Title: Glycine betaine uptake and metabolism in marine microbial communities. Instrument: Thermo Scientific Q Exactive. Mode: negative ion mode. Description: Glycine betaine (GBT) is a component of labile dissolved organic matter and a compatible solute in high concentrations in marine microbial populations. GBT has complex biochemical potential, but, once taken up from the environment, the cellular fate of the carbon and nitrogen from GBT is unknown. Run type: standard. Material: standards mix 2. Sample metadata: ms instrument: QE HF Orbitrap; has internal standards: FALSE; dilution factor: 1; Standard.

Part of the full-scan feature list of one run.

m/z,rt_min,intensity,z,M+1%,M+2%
61.987,0.08,4.5e7,-,-,-
85.998,0.08,3.3e7,-,-,-
116.927,0.08,1.8e7,-,-,-
83.024,0.08,1.1e7,-,-,-
80.964,0.08,9.5e6,-,-,-
145.051,0.08,6.3e6,-,-,-
131.035,0.08,5.7e6,-,-,-
122.035,0.08,5.6e6,-,-,-
68.013,0.08,5.4e6,-,-,-
136.051,0.08,4.8e6,-,-,-
157.051,0.08,3.3e6,-,-,-
133.051,0.08,3.0e6,-,-,-
82.029,0.08,3.0e6,-,-,-
108.019,0.08,2.6e6,-,-,-
96.959,0.08,2.4e6,-,-,-
98.024,0.08,1.8e6,-,-,-
99.019,0.08,1.7e6,-,-,-
69.008,0.08,1.7e6,-,-,-
96.008,0.08,1.2e6,-,-,-
94.979,0.13,1.4e6,-,-,-
60.967,0.13,1.3e6,-,-,-
60.008,0.16,3.8e6,-,-,-
75.008,0.16,1.6e6,-,-,-
83.024,0.18,4.6e6,-,-,-
65.013,0.18,3.1e6,-,-,-
82.040,0.18,2.4e6,-,-,-
82.029,0.18,1.2e6,-,-,-
60.983,0.18,1.1e6,-,-,-
212.075,0.20,1.0e8,1,11,4
109.040,0.20,3.5e6,-,-,-
91.029,0.20,3.2e6,-,-,-
92.024,0.20,2.0e6,-,-,-
68.013,0.20,1.4e6,-,-,-
81.045,0.20,1.2e6,-,-,-
82.040,0.23,1.9e6,-,-,-
61.000,0.26,1.2e6,-,-,-
60.983,0.31,1.2e6,-,-,-
94.979,0.32,1.8e6,-,-,-
106.040,0.36,2.1e7,1,5,-
107.035,0.36,3.8e6,-,-,-
109.040,0.36,2.9e6,-,-,-
82.040,0.36,2.4e6,-,-,-
65.013,0.36,2.1e6,-,-,-
132.056,0.36,2.1e6,-,-,-
92.024,0.36,1.8e6,-,-,-
145.051,0.36,1.7e6,-,-,-
120.056,0.36,1.2e6,-,-,-
105.045,0.36,1.1e6,-,-,-
121.051,0.36,1.1e6,-,-,-
156.012,0.47,9.3e6,-,-,-
61.987,0.47,2.9e6,-,-,-
61.001,0.53,1.2e6,-,-,-
83.024,0.58,3.5e6,-,-,-
109.040,0.58,2.5e6,-,-,-
82.040,0.58,1.8e6,-,-,-
65.013,0.58,1.6e6,-,-,-
92.024,0.58,1.5e6,-,-,-
145.051,0.58,1.4e6,-,-,-
68.013,0.58,1.1e6,-,-,-
61.987,0.64,2.7e6,-,-,-
60.983,0.64,1.3e6,-,-,-
255.233,0.69,1.7e6,-,-,-
107.035,0.74,3.6e6,1,8,-
91.029,0.74,1.9e6,-,-,-
120.056,0.74,1.4e6,-,-,-
105.045,0.74,1.1e6,-,-,-
121.051,0.74,1.1e6,-,-,-
171.067,0.74,1.0e6,-,-,-
106.040,0.75,1.7e7,1,5,2
109.040,0.75,2.3e6,1,6,-
132.056,0.75,2.1e6,-,-,-
145.051,0.75,1.4e6,-,-,-
92.024,0.75,1.2e6,-,-,-
61.001,0.75,1.2e6,-,-,-
65.013,0.77,1.7e6,-,-,-
80.964,0.78,1.3e6,-,-,-
60.983,0.78,1.0e6,-,-,-
61.000,0.80,1.3e6,-,-,-
106.040,0.83,3.0e7,1,5,-
107.035,0.83,5.2e6,-,-,-
83.024,0.83,4.9e6,-,-,-
109.040,0.83,3.8e6,-,-,-
82.040,0.83,3.4e6,-,-,-
91.029,0.83,3.3e6,-,-,-
132.056,0.83,2.9e6,-,-,-
65.013,0.83,2.5e6,-,-,-
145.051,0.83,2.5e6,-,-,-
92.024,0.83,2.3e6,-,-,-
120.056,0.83,1.6e6,-,-,-
136.051,0.83,1.5e6,-,-,-
121.051,0.83,1.4e6,-,-,-
133.051,0.83,1.3e6,-,-,-
163.062,0.83,1.2e6,-,-,-
148.051,0.83,1.2e6,-,-,-
68.013,0.83,1.2e6,-,-,-
171.067,0.83,1.2e6,-,-,-
81.045,0.83,1.1e6,-,-,-
82.029,0.83,1.1e6,-,-,-
123.055,0.83,1.1e6,-,-,-
131.035,0.83,1.1e6,-,-,-
134.035,0.83,1.1e6,-,-,-
186.078,0.83,1.1e6,-,-,-
110.035,0.83,1.0e6,-,-,-
150.066,0.83,1.0e6,-,-,-
147.067,0.83,1.0e6,-,-,-
130.040,0.85,1.4e6,-,-,-
105.045,0.86,1.1e6,-,-,-
62.996,0.91,6.8e6,-,-,-
61.995,0.92,9.3e6,-,-,-
60.983,0.92,1.4e6,-,-,-
60.967,0.94,1.3e6,-,-,-
82.040,0.96,1.6e6,-,-,-
94.979,0.97,2.2e6,-,-,-
65.013,1.00,1.4e6,-,-,-
60.992,1.03,6.2e8,-,-,-
61.987,1.05,2.5e6,-,-,-
61.001,1.14,1.3e6,-,-,-
171.067,1.16,1.1e6,-,-,-
105.045,1.16,1.1e6,-,-,-
133.051,1.16,1.1e6,-,-,-
106.040,1.21,1.8e7,-,-,-
107.035,1.21,3.9e6,-,-,-
132.056,1.21,2.4e6,-,-,-
109.040,1.21,2.4e6,1,6,-
91.029,1.21,1.7e6,-,-,-
145.051,1.21,1.6e6,-,-,-
120.056,1.21,1.5e6,-,-,-
82.040,1.21,1.2e6,-,-,-
92.024,1.21,1.1e6,-,-,-
61.987,1.27,2.4e6,-,-,-
60.967,1.33,1.3e6,-,-,-
94.979,1.38,2.5e6,-,-,-
61.987,1.39,2.4e6,-,-,-
62.996,1.49,6.8e6,-,-,-
60.992,1.50,5.9e8,-,-,-
60.967,1.57,1.2e6,-,-,-
106.040,1.58,1.6e7,-,-,-
83.024,1.58,3.1e6,-,-,-
107.035,1.58,2.9e6,-,-,-
109.040,1.58,2.5e6,-,-,-
91.029,1.58,1.9e6,-,-,-
82.040,1.58,1.8e6,-,-,-
65.013,1.58,1.6e6,-,-,-
92.024,1.58,1.3e6,-,-,-
145.051,1.58,1.3e6,-,-,-
61.001,1.63,1.2e6,-,-,-
144.964,1.69,1.2e6,-,-,-
60.967,1.75,1.2e6,-,-,-
61.001,1.75,1.1e6,-,-,-
106.040,1.78,1.5e7,1,5,-
109.040,1.78,2.4e6,-,-,-
83.024,1.78,2.3e6,-,-,-
107.035,1.78,2.2e6,-,-,-
132.056,1.78,1.6e6,-,-,-
91.029,1.78,1.6e6,-,-,-
92.024,1.78,1.1e6,-,-,-
162.982,1.78,1.1e6,-,-,-
145.051,1.78,1.0e6,-,-,-
193.090,1.80,1.8e6,1,10,-
60.983,1.80,1.2e6,-,-,-
116.927,1.82,3.0e6,-,-,-
293.176,1.82,1.5e6,1,21,-
166.054,1.82,1.1e6,-,-,-
61.987,1.88,2.4e6,-,-,-
333.192,1.88,1.2e6,1,23,-
60.983,1.89,1.3e6,-,-,-
171.138,1.91,1.9e6,1,12,-
157.123,1.96,1.5e7,1,9,-
83.024,1.96,2.9e6,-,-,-
82.040,1.96,1.8e6,-,-,-
145.051,1.96,1.8e6,-,-,-
65.013,1.96,1.3e6,-,-,-
92.024,1.96,1.2e6,-,-,-
106.040,1.97,1.7e7,1,5,-
107.035,1.97,4.0e6,-,-,-
109.040,1.97,2.5e6,-,-,-
132.056,1.97,2.0e6,-,-,-
91.029,1.97,1.5e6,-,-,-
120.056,1.97,1.0e6,-,-,-
60.988,2.00,5.8e6,-,-,-
61.000,2.00,1.3e6,-,-,-
214.071,2.02,3.0e6,1,11,-
61.995,2.03,9.8e6,-,-,-
143.107,2.05,6.6e6,1,9,-
231.087,2.05,1.2e6,-,-,-
247.119,2.05,1.1e6,-,-,-
207.012,2.06,3.4e6,1,11,4
287.119,2.08,4.0e6,1,22,-
106.040,2.09,2.0e7,1,5,-
107.035,2.09,3.4e6,-,-,-
109.040,2.09,2.4e6,-,-,-
91.029,2.09,2.0e6,-,-,-
82.040,2.09,1.9e6,-,-,-
145.051,2.09,1.8e6,-,-,-
132.056,2.09,1.7e6,-,-,-
65.013,2.09,1.4e6,-,-,-
92.024,2.09,1.4e6,-,-,-
120.056,2.09,1.1e6,-,-,-
121.051,2.09,1.1e6,-,-,-
165.040,2.11,1.8e6,-,-,-
60.967,2.11,1.2e6,-,-,-
135.008,2.14,1.9e7,1,7,-
181.050,2.14,1.3e7,1,10,-
91.018,2.14,1.3e6,-,-,-
129.091,2.17,3.0e6,1,9,-
93.033,2.17,2.0e6,1,6,-
270.027,2.19,8.6e6,1,12,8
246.114,2.19,6.8e6,-,-,-
137.023,2.19,5.0e6,1,7,-
273.104,2.19,1.3e6,1,20,-
140.968,2.19,1.0e6,-,-,-
163.076,2.23,2.9e6,1,12,-
107.049,2.26,4.0e6,1,8,-
289.099,2.31,1.8e6,1,19,-
61.017,2.31,1.3e6,-,-,-
175.097,2.32,2.2e6,1,10,-
60.983,2.35,1.2e6,-,-,-
115.075,2.37,1.1e7,1,6,-
178.054,2.37,1.4e6,-,-,-
65.013,2.40,1.1e6,-,-,-
60.967,2.41,1.4e6,-,-,-
144.045,2.44,8.3e6,1,9,-
60.983,2.44,1.3e6,-,-,-
135.044,2.46,1.1e6,1,9,-
145.086,2.49,2.3e6,1,9,-
60.996,2.50,6.4e6,-,-,-
61.001,2.50,1.6e6,-,-,-
62.996,2.52,7.2e6,-,-,-
60.967,2.52,1.8e6,-,-,-
161.081,2.55,1.4e7,1,7,-
106.040,2.55,7.5e6,-,-,-
107.035,2.55,1.6e6,-,-,-
109.040,2.55,1.3e6,-,-,-
132.056,2.55,1.0e6,-,-,-
99.008,2.57,3.3e7,1,5,1
145.050,2.57,2.5e7,1,6,1
61.001,2.63,1.3e6,-,-,-
101.060,2.66,9.2e6,1,6,-
101.023,2.66,7.3e6,1,5,-
60.983,2.66,1.3e6,-,-,-
131.070,2.67,4.2e7,1,7,-
91.021,2.67,1.6e7,1,8,4
106.040,2.67,1.4e7,1,5,-
103.039,2.67,1.2e7,1,3,4
85.028,2.67,3.4e6,-,-,-
109.040,2.67,2.0e6,-,-,-
82.040,2.67,1.6e6,-,-,-
189.076,2.67,1.4e6,-,-,-
74.990,2.67,1.3e6,-,-,-
65.013,2.67,1.2e6,-,-,-
451.329,2.67,1.1e6,1,25,-
123.011,2.69,8.9e7,1,3,4
121.028,2.69,2.2e7,-,-,-
147.065,2.69,2.0e7,1,5,-
225.161,2.69,1.1e7,1,14,-
131.034,2.69,6.4e6,1,5,-
209.045,2.69,3.7e6,1,12,-
79.956,2.69,3.3e6,-,-,-
575.349,2.69,3.1e6,1,27,-
83.024,2.69,3.0e6,-,-,-
107.035,2.69,2.4e6,-,-,-
178.027,2.69,1.7e6,-,-,-
213.012,2.69,1.4e6,-,-,-
132.056,2.69,1.4e6,-,-,-
357.062,2.69,1.3e6,-,-,-
222.937,2.69,1.3e6,-,-,-
349.181,2.69,1.0e6,-,-,-
117.055,2.72,1.3e6,-,-,-
87.044,2.75,1.1e6,-,-,-
116.927,2.84,2.6e6,-,-,-
204.124,2.85,1.1e7,1,10,-
60.967,2.87,1.2e6,-,-,-
60.983,2.93,1.2e6,-,-,-
337.906,2.97,1.1e6,-,-,-
60.983,2.99,1.4e6,-,-,-
106.040,3.07,6.2e6,-,-,-
61.995,3.08,8.5e6,-,-,-
60.988,3.08,6.2e6,-,-,-
106.040,3.13,5.8e6,-,-,-
109.040,3.13,1.1e6,-,-,-
60.967,3.14,1.8e6,-,-,-
61.017,3.16,1.1e6,-,-,-
134.046,3.17,1.0e7,-,-,-
60.996,3.19,5.9e6,-,-,-
61.001,3.20,1.2e6,-,-,-
60.983,3.25,1.2e6,-,-,-
106.040,3.37,7.8e6,-,-,-
60.967,3.37,1.3e6,-,-,-
60.983,3.42,1.4e6,-,-,-
109.028,3.45,1.1e6,-,-,-
125.035,3.48,3.9e6,1,6,-
60.967,3.48,1.1e6,-,-,-
153.018,3.49,9.4e6,1,7,-
106.040,3.54,1.1e7,1,5,-
83.024,3.54,2.8e6,-,-,-
107.035,3.54,2.1e6,-,-,-
109.040,3.54,1.9e6,-,-,-
82.040,3.54,1.5e6,-,-,-
91.029,3.54,1.3e6,-,-,-
132.056,3.54,1.3e6,-,-,-
61.000,3.58,1.4e6,-,-,-
122.024,3.64,2.3e6,-,-,-
108.995,3.69,1.2e7,-,-,-
60.983,3.72,1.3e6,-,-,-
106.040,3.73,1.5e7,1,5,-
83.024,3.73,2.5e6,-,-,-
109.040,3.73,2.1e6,-,-,-
82.040,3.73,1.7e6,-,-,-
65.013,3.73,1.7e6,-,-,-
132.056,3.73,1.7e6,-,-,-
91.029,3.73,1.6e6,-,-,-
92.024,3.73,1.1e6,-,-,-
145.051,3.73,1.1e6,-,-,-
122.024,3.75,2.2e6,1,8,-
60.992,3.80,6.4e8,-,-,-
188.905,3.80,1.4e6,-,-,-
316.739,3.81,2.2e6,-,-,-
126.904,3.83,5.2e7,-,-,-
73.028,3.84,2.1e6,-,-,-
283.264,3.86,1.5e6,-,-,-
106.040,3.87,6.9e6,-,-,-
107.035,3.87,1.5e6,-,-,-
60.983,3.87,1.2e6,-,-,-
61.987,3.89,1.7e7,-,-,-
60.996,3.89,6.3e6,-,-,-
275.975,3.91,2.2e6,1,8,-
226.830,3.93,1.9e6,-,-,-
115.039,3.93,1.1e6,-,-,-
60.992,3.94,6.1e8,1,1,1
61.987,3.94,2.3e7,-,-,-
148.062,3.97,1.1e7,1,7,-
60.988,3.97,6.5e6,-,-,-
60.983,3.97,1.4e6,-,-,-
60.967,4.04,1.2e6,-,-,-
106.040,4.06,1.1e7,-,-,-
83.024,4.06,2.9e6,-,-,-
107.035,4.06,2.1e6,-,-,-
109.040,4.06,1.4e6,-,-,-
65.013,4.06,1.4e6,-,-,-
82.040,4.06,1.3e6,-,-,-
164.107,4.06,1.3e6,1,15,-
91.029,4.06,1.1e6,-,-,-
132.056,4.06,1.0e6,-,-,-
92.024,4.06,1.0e6,-,-,-
111.019,4.19,4.2e6,-,-,-
60.983,4.20,1.2e6,-,-,-
73.028,4.25,8.0e6,-,-,-
166.017,4.28,1.7e7,1,4,1
60.967,4.31,1.6e6,-,-,-
61.001,4.31,1.2e6,-,-,-
61.017,4.32,1.0e6,-,-,-
106.040,4.34,9.5e6,1,5,-
107.035,4.34,2.1e6,-,-,-
83.024,4.34,2.0e6,-,-,-
109.040,4.34,1.5e6,-,-,-
82.040,4.34,1.3e6,-,-,-
91.029,4.34,1.1e6,-,-,-
134.046,4.35,6.4e6,-,-,-
60.996,4.40,6.4e6,-,-,-
61.000,4.55,1.5e6,-,-,-
80.964,4.57,1.4e6,-,-,-
106.040,4.60,1.1e7,1,6,-
83.024,4.60,3.2e6,-,-,-
107.035,4.60,2.5e6,-,-,-
109.040,4.60,1.9e6,-,-,-
65.013,4.60,1.6e6,-,-,-
82.040,4.60,1.5e6,-,-,-
91.029,4.60,1.4e6,-,-,-
60.983,4.60,1.2e6,-,-,-
61.017,4.61,1.1e6,-,-,-
60.967,4.63,1.4e6,-,-,-
73.028,4.70,2.7e6,-,-,-
135.030,4.70,2.6e6,-,-,-
82.040,4.75,1.1e6,-,-,-
106.040,4.85,9.2e6,-,-,-
107.035,4.85,1.7e6,-,-,-
132.056,4.85,1.2e6,-,-,-
60.996,4.88,6.6e6,-,-,-
60.988,4.88,6.2e6,-,-,-
62.996,4.89,7.2e6,-,-,-
60.983,4.91,1.2e6,-,-,-
94.979,4.92,4.9e6,-,-,-
93.000,4.94,1.3e6,-,-,-
60.967,5.00,1.3e6,-,-,-
103.039,5.02,6.1e6,-,-,-
116.927,5.02,1.6e6,-,-,-
106.040,5.05,1.7e7,1,5,-
60.996,5.05,5.9e6,-,-,-
107.035,5.05,2.8e6,-,-,-
83.024,5.05,2.5e6,-,-,-
109.040,5.05,2.1e6,-,-,-
82.040,5.05,1.8e6,-,-,-
91.029,5.05,1.8e6,-,-,-
132.056,5.05,1.5e6,-,-,-
92.024,5.05,1.4e6,-,-,-
145.051,5.05,1.3e6,-,-,-
163.062,5.05,1.0e6,-,-,-
60.992,5.11,6.5e8,1,2,-
61.000,5.16,1.4e6,-,-,-
61.017,5.20,1.3e6,-,-,-
